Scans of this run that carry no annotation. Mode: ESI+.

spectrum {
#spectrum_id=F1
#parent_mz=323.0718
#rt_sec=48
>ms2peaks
{185.041, 41}, {241.876, 5}, {323.073, 100}
}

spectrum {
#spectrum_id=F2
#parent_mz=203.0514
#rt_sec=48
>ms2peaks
{143.013, 28}, {162.003, 30}, {180.015, 13}, {185.205, 13},
{203.054, 100}
}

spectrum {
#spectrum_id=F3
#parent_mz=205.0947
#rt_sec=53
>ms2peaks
{116.994, 13}, {125.079, 7}, {144.108, 13}, {146.062, 16},
{149.023, 14}, {159.089, 15}, {187.191, 14}, {188.070, 100},
{188.147, 10}, {191.112, 9}, {205.097, 18}
}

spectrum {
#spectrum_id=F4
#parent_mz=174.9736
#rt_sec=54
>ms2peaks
{71.087, 26}, {133.933, 15}, {138.946, 4}, {151.933, 36},
{174.975, 100}
}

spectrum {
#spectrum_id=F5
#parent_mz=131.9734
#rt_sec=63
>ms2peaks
{113.968, 60}, {131.972, 100}
}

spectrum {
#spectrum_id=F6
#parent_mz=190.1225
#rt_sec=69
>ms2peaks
{134.063, 14}, {145.050, 13}, {162.053, 16}, {179.072, 25},
{190.122, 100}
}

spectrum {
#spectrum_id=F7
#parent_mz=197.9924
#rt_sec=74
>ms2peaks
{121.065, 12}, {174.972, 100}, {178.108, 8}, {179.988, 3},
{192.979, 5}
}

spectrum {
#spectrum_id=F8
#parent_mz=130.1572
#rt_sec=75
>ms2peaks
{84.960, 19}, {99.025, 4}, {111.966, 14}, {130.161, 100}
}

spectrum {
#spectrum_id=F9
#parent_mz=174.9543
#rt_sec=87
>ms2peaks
{115.958, 27}, {133.932, 23}, {151.947, 29}, {156.960, 100},
{169.950, 35}
}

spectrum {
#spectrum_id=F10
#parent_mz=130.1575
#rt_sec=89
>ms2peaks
{74.097, 13}, {84.958, 10}, {88.954, 9}, {130.158, 100}
}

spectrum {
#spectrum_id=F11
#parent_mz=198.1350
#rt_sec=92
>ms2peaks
{102.946, 25}, {156.964, 18}, {174.974, 100}, {179.978, 20}
}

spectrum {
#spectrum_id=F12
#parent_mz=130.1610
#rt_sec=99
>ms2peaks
{88.956, 100}, {111.964, 57}, {113.067, 85}
}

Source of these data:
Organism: Rosmarinus officinalis
Mass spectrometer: Maxis II qTOF
This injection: method: Maxis II qTOF; setting: plant zone 5; material: flower
Data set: Rosmarinus officinalis - Rosemary plant - 3D molecular cartography
